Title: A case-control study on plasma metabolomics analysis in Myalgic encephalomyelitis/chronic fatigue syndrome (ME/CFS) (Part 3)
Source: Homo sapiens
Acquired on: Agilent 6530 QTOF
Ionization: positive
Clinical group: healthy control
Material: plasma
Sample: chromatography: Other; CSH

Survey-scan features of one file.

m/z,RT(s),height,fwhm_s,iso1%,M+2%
230.141,504,3.4e3,10,-,-
269.247,504,2.9e3,12,-,-
303.306,504,4.9e3,58,-,-
228.105,504,4.9e3,21,-,-
195.120,504,4.8e3,5,-,-
275.274,504,3.5e3,10,-,-
166.102,504,3.4e3,7,-,-
283.259,504,3.0e3,4,-,-
1443.399,505,1.1e4,5,109,91
352.250,505,2.9e3,2,-,-
924.019,505,2.6e3,7,-,-
480.395,506,3.4e3,23,-,-
1032.285,506,3.1e3,5,93,67
1442.398,506,8.7e3,5,-,-
300.146,506,6.4e3,48,-,-
435.323,506,3.6e3,5,-,-
984.274,507,8.9e3,6,59,23
1007.290,507,4.9e3,5,100,86
254.823,507,2.8e3,17,-,-
480.389,507,2.7e3,13,-,-
436.330,507,2.4e3,22,-,-
302.146,507,3.6e3,18,-,-
122.060,508,1.2e4,15,-,-
194.118,508,6.4e3,25,-,-
1031.285,508,2.5e3,5,-,-
435.319,508,4.6e3,12,-,-
238.213,508,3.9e3,4,-,-
381.281,508,2.9e3,11,-,-
200.072,509,3.3e3,5,-,-
606.972,509,3.1e3,14,-,-
219.205,509,2.6e3,9,-,-
269.245,510,3.3e3,4,-,-
542.483,511,5.6e3,6,45,-
664.657,511,4.7e3,12,64,27
206.089,511,3.6e3,12,-,-
254.238,511,2.9e3,7,-,-
467.243,511,2.6e3,19,-,-
414.271,511,2.4e3,8,-,-
242.224,512,5.1e3,10,-,-
352.247,512,3.6e3,24,-,-
652.659,512,7.8e3,6,53,-
238.210,512,3.2e3,27,-,-
566.950,512,2.7e3,9,-,-
151.098,512,2.5e3,3,-,-
254.244,514,2.9e3,3,-,-
436.331,514,2.4e3,10,-,-
228.103,515,3.8e3,7,-,-
258.097,515,3.0e3,6,-,-
548.924,515,2.9e3,7,-,-
435.322,515,6.0e3,25,-,-
338.092,516,7.3e3,129,-,-
352.107,516,3.9e3,87,-,-
200.078,516,3.1e3,9,-,-
134.099,516,2.7e3,8,-,-
122.063,517,1.1e4,2,-,-
302.143,517,3.5e3,4,-,-
592.954,517,2.9e3,17,-,-
159.031,517,2.7e3,4,-,-
523.881,518,2.8e3,55,-,-
752.562,518,2.8e3,13,-,-
532.901,518,4.7e3,45,-,-
258.100,518,3.2e3,27,-,-
165.114,518,2.6e3,11,-,-
254.241,519,3.3e3,21,-,-
206.093,519,3.1e3,5,-,-
122.058,519,1.2e4,4,-,-
454.231,520,2.8e3,24,-,-
533.906,520,2.6e3,58,-,-
606.978,520,2.5e3,3,54,-
199.174,520,3.4e3,42,-,-
566.942,521,2.8e3,4,-,-
136.066,521,2.4e3,5,-,-
464.383,522,3.5e3,5,-,-
281.169,522,2.5e3,3,-,-
250.988,522,4.1e3,45,-,-
390.284,522,2.8e3,19,-,-
267.254,523,6.8e3,182,-,-
252.226,523,3.2e3,14,-,-
195.124,524,3.7e3,9,-,-
254.825,524,2.4e3,6,-,-
751.577,524,7.5e3,5,-,-
238.211,524,3.8e3,28,-,-
205.189,524,2.9e3,12,-,-
151.096,524,2.7e3,6,-,-
1516.416,525,5.7e3,5,147,-
153.137,525,4.7e3,26,-,-
275.276,525,3.6e3,24,-,-
411.181,525,2.8e3,18,-,-
1544.429,526,2.5e3,5,78,-
464.375,527,4.2e3,25,-,-
381.282,527,2.4e3,9,-,-
1518.415,527,9.9e3,5,85,61
1546.432,527,3.0e3,5,-,-
242.225,528,5.0e3,16,-,-
924.017,528,2.8e3,9,-,-
256.819,529,3.5e3,55,-,-
548.926,529,2.4e3,14,-,-
195.121,530,3.9e3,8,-,-
136.069,530,2.6e3,9,-,-
283.263,530,3.6e3,13,-,-
230.138,531,2.8e3,5,-,-
1059.291,532,4.2e3,6,53,27
1081.308,532,3.8e3,5,-,-
194.118,533,4.6e3,24,-,-
252.227,533,3.9e3,15,-,-
1082.305,533,4.2e3,5,86,61
138.122,533,2.9e3,4,-,-
200.076,533,2.5e3,12,-,-
678.678,534,2.9e3,4,-,-
592.951,534,2.5e3,15,-,-
302.146,535,3.2e3,13,-,-
411.189,535,2.4e3,3,-,-
255.235,535,7.8e3,176,-,-
300.287,535,5.8e3,12,-,-
436.332,535,2.8e3,7,-,-
467.244,535,2.7e3,16,-,-
206.093,536,3.4e3,8,-,-
196.864,536,2.6e3,13,-,-
440.215,536,7.5e3,130,-,-
551.928,536,3.7e3,27,-,-
924.008,537,2.4e3,7,-,-
228.106,539,3.9e3,18,-,-
840.706,539,2.6e3,14,-,-
535.911,539,3.7e3,8,-,-
269.250,540,3.5e3,20,-,-
663.454,540,3.5e3,74,-,-
866.732,540,3.0e3,5,-,-
765.674,541,3.1e3,4,-,-
254.242,542,3.4e3,8,-,-
390.283,542,3.3e3,6,-,-
125.985,542,2.4e3,11,-,-
214.085,542,2.4e3,6,-,-
122.063,542,1.2e4,3,-,-
390.287,542,3.6e3,41,-,-
550.624,542,3.1e3,17,-,-
764.662,543,5.0e3,6,-,-
435.320,543,4.8e3,40,-,-
532.900,543,4.0e3,14,-,-
228.103,543,3.5e3,2,-,-
258.102,543,2.8e3,6,-,-
381.286,543,2.7e3,17,-,-
942.751,545,4.4e3,6,-,-
254.823,545,2.6e3,16,-,-
790.690,545,6.4e3,9,68,27
300.149,545,5.9e3,4,-,-
1590.431,545,4.8e3,5,130,-
480.395,545,3.9e3,24,-,-
242.120,545,3.6e3,15,-,-
302.143,545,3.3e3,17,-,-
943.759,546,3.2e3,7,-,-
198.861,546,2.6e3,9,-,-
874.779,546,2.4e3,6,-,-
748.041,547,2.4e3,22,-,-
230.140,547,4.1e3,6,-,-
866.724,547,4.0e3,18,70,-
205.188,547,3.0e3,38,-,-
352.111,547,2.9e3,3,-,-
165.112,548,3.1e3,18,-,-
134.101,548,2.7e3,13,-,-
214.088,548,2.4e3,3,-,-
178.121,549,2.8e3,8,-,-
283.262,549,3.4e3,14,-,-
281.171,549,2.4e3,6,-,-
151.094,549,2.4e3,14,-,-
352.245,550,3.2e3,5,-,-
714.602,550,1.1e4,11,48,-
784.680,550,4.6e3,12,-,-
886.780,550,3.8e3,11,-,-
228.105,550,3.6e3,15,-,-
778.631,550,2.5e3,7,-,-
798.697,551,5.0e3,11,-,-
893.742,551,4.9e3,16,43,-
900.800,551,3.5e3,8,54,-
198.859,551,3.1e3,5,-,-
122.060,551,1.2e4,28,-,-
254.239,552,3.3e3,6,-,-
924.016,552,2.9e3,16,-,-
242.224,552,4.9e3,51,-,-
230.139,552,3.4e3,9,-,-
741.614,552,3.0e3,12,-,-
818.710,552,2.9e3,9,-,-
302.149,552,2.6e3,3,-,-
887.786,552,2.4e3,9,-,-
369.350,553,7.3e3,9,-,-
200.075,553,2.7e3,16,-,-
799.703,553,2.5e3,9,-,-
785.683,553,2.7e3,11,-,-
300.145,554,5.4e3,19,-,-
352.108,554,3.8e3,27,-,-
381.283,554,3.1e3,14,-,-
548.930,554,3.0e3,6,-,-
236.167,555,6.3e3,65,-,-
550.627,555,3.9e3,22,-,-
250.989,555,3.1e3,14,-,-
988.829,556,2.8e3,14,-,-
239.148,556,2.4e3,2,-,-
559.944,556,3.9e3,5,-,-
303.308,556,3.8e3,3,-,-
969.773,556,3.1e3,6,-,-
242.123,556,2.8e3,5,-,-
843.725,557,9.7e3,15,35,-
254.243,557,4.1e3,19,-,-
256.821,557,2.7e3,7,-,-
195.122,557,4.4e3,10,-,-
1155.327,557,2.5e3,6,-,-
464.373,558,4.3e3,14,-,-
1156.322,558,3.0e3,5,91,78
238.209,558,3.0e3,3,-,-
242.119,558,2.5e3,5,-,-
968.771,558,3.2e3,6,-,-
918.753,559,1.2e4,13,-,-
194.119,559,4.8e3,14,-,-
926.811,559,3.5e3,19,65,-
199.172,559,3.2e3,13,-,-
238.210,560,3.7e3,19,-,-
748.033,560,2.6e3,4,-,-
450.354,560,2.5e3,20,-,-
919.756,560,1.0e4,12,-,-
892.739,560,6.7e3,16,72,-
219.206,560,2.5e3,9,-,-
779.649,560,2.5e3,10,-,-
844.723,561,3.9e3,4,-,-
887.757,561,3.9e3,10,-,-
214.193,561,1.1e4,199,-,-
1002.843,562,2.6e3,12,91,-
464.378,562,4.7e3,4,33,-
886.756,562,4.1e3,8,-,-
302.146,562,3.7e3,5,-,-
138.907,562,3.6e3,12,-,-
230.137,562,2.9e3,9,-,-
1664.447,563,3.7e3,4,155,-
197.176,563,8.6e3,80,-,-
952.822,563,7.3e3,9,-,-
964.822,564,1.2e4,6,74,34
936.791,564,2.9e3,6,88,-
863.692,564,8.2e3,4,57,29
913.793,564,4.0e3,15,49,-
663.459,564,3.5e3,6,-,-
844.735,564,2.8e3,2,-,-
265.150,564,2.4e3,5,-,-
950.797,565,1.1e4,6,89,-
907.729,565,7.5e3,5,78,-
885.676,565,3.1e3,4,-,-
390.282,565,2.7e3,5,-,-
159.028,565,2.6e3,6,-,-
520.884,565,2.4e3,15,-,-
254.822,566,2.8e3,11,-,-
272.266,566,2.6e3,3,-,-
953.829,567,4.2e3,15,-,-
214.087,567,2.7e3,2,-,-
165.115,567,2.5e3,9,-,-
1014.844,567,3.5e3,7,-,-
283.260,567,3.4e3,15,-,-
899.720,567,2.7e3,9,-,-
850.766,567,2.5e3,2,-,-
228.104,568,3.7e3,6,-,-
256.820,568,3.0e3,7,-,-
269.251,568,2.9e3,12,-,-
250.987,568,3.2e3,12,-,-
938.814,569,8.5e3,16,-,-
1028.865,569,3.6e3,9,89,33
1015.850,569,3.3e3,6,-,-
873.695,569,3.0e3,12,-,-
198.861,569,2.7e3,7,-,-
766.688,570,1.0e4,6,53,21
952.829,570,6.5e3,5,-,-
836.765,570,4.9e3,7,55,-
940.822,570,3.1e3,7,-,-
533.906,570,2.7e3,14,-,-
850.783,571,5.1e3,5,52,24
136.064,571,3.6e3,19,-,-
848.759,571,2.6e3,3,-,-
748.040,571,2.5e3,19,-,-
939.816,571,5.1e3,17,-,-
877.804,572,6.1e3,7,-,-
195.123,572,4.4e3,6,-,-
165.115,572,3.2e3,2,-,-
206.090,573,4.4e3,31,-,-
834.751,573,2.5e3,7,-,-
862.783,573,1.2e4,8,63,26
523.880,573,3.0e3,26,-,-
876.798,574,9.3e3,7,-,-
300.148,574,5.5e3,3,-,-
878.812,574,2.7e3,6,-,-
535.911,574,4.0e3,40,-,-
925.742,575,3.1e3,2,-,-
663.588,575,2.6e3,7,51,-
823.678,575,7.8e3,6,52,-
874.782,575,6.0e3,6,-,-
797.669,575,2.7e3,7,-,-
848.756,575,2.7e3,6,-,-
381.287,575,2.5e3,6,-,-
860.768,576,4.3e3,7,80,-
890.807,576,7.1e3,5,33,-
856.738,576,3.9e3,8,-,-
978.846,577,6.8e3,14,72,-
948.787,577,4.5e3,7,-,-
904.823,577,4.4e3,7,-,-
195.121,577,4.3e3,5,-,-
662.586,577,3.7e3,8,-,-
140.903,577,2.6e3,47,-,-
454.228,577,2.5e3,13,-,-
135.084,577,7.0e3,122,-,-
847.747,577,6.6e3,9,-,-
925.724,577,4.9e3,2,-,-
199.175,577,2.9e3,10,-,-
1006.864,577,2.8e3,7,-,-
950.807,577,2.7e3,8,-,-
963.810,577,2.5e3,4,-,-
900.794,578,7.2e3,13,-,-
886.783,578,5.7e3,8,-,-
252.227,578,3.7e3,19,-,-
936.801,578,2.4e3,7,-,-
300.144,579,4.9e3,6,-,-
205.186,579,2.9e3,9,-,-
849.695,579,1.0e4,8,-,-
533.905,579,2.8e3,17,-,-
1231.338,579,2.4e3,3,67,42
970.786,580,6.1e3,7,76,-
887.787,580,4.5e3,7,-,-
901.799,580,4.5e3,5,-,-
1230.351,580,2.4e3,5,-,-
850.701,581,7.7e3,10,33,-
532.901,581,5.1e3,39,-,-
924.017,581,2.9e3,8,-,-
865.669,581,2.6e3,9,-,-
200.078,581,2.4e3,4,-,-
153.137,581,4.9e3,72,-,-
228.105,581,4.3e3,25,-,-
136.067,581,3.4e3,23,-,-
944.784,582,3.6e3,3,-,-
258.100,582,2.9e3,4,-,-
254.243,583,4.0e3,12,-,-
281.162,583,2.5e3,5,-,-
883.758,583,2.6e3,19,-,-
523.882,584,3.5e3,25,-,-
256.821,584,3.0e3,13,-,-
381.284,584,3.0e3,7,-,-
254.824,584,2.6e3,10,-,-
912.797,585,8.5e3,15,68,-
927.817,585,6.6e3,16,-,-
715.613,585,6.5e3,7,-,-
730.648,585,6.0e3,7,-,-
745.670,585,4.9e3,6,-,-
716.621,585,4.9e3,6,-,-
808.750,585,3.1e3,5,77,-
958.842,585,2.9e3,10,63,-
560.949,585,2.7e3,10,-,-
693.559,585,8.4e3,7,56,28
744.663,585,6.2e3,7,-,-
752.565,585,3.0e3,69,-,-
969.856,586,4.5e3,6,-,-
151.097,586,2.9e3,5,-,-
196.864,586,2.8e3,38,-,-
214.091,586,2.5e3,6,-,-
178.120,586,2.5e3,4,-,-
888.782,586,7.9e3,4,-,-
939.816,586,4.4e3,8,-,-
882.755,586,2.9e3,10,-,-
806.720,587,4.3e3,7,70,-
199.172,587,2.9e3,10,-,-
254.240,587,2.8e3,12,-,-
891.689,587,2.7e3,12,-,-
984.860,587,2.4e3,9,61,-
917.696,587,2.4e3,8,-,-
902.758,587,7.8e3,5,-,-
903.793,587,3.9e3,4,-,-
368.271,587,2.6e3,13,-,-
908.771,587,2.6e3,10,71,-
926.807,588,1.1e4,15,-,-
156.114,588,7.7e3,27,-,-
300.148,588,4.3e3,6,-,-
426.198,588,3.9e3,6,-,-
606.973,588,3.0e3,38,-,-
592.960,588,2.9e3,5,-,-
1004.862,589,8.0e3,8,79,-
390.285,589,3.3e3,49,-,-
832.738,589,7.9e3,8,73,25
952.829,589,7.0e3,7,-,-
925.758,589,7.0e3,8,-,-
230.140,589,4.0e3,26,-,-
283.264,589,2.9e3,9,-,-
976.829,589,2.7e3,20,-,-
874.771,589,2.4e3,3,-,-
551.927,590,3.7e3,52,-,-
917.833,590,2.6e3,6,-,-
205.188,590,2.5e3,16,-,-
765.578,590,5.5e3,7,32,21
381.282,590,3.2e3,3,-,-
1016.861,591,1.0e4,7,95,-
1030.878,591,5.6e3,7,-,-
951.751,591,4.4e3,4,-,-
974.801,591,4.3e3,6,37,-
903.808,591,4.2e3,3,-,-
548.926,592,2.8e3,32,-,-
973.797,592,6.0e3,4,-,-
1031.881,592,5.5e3,7,-,-
440.217,592,3.9e3,9,-,-
252.227,592,3.2e3,11,-,-
969.850,592,3.2e3,7,-,-
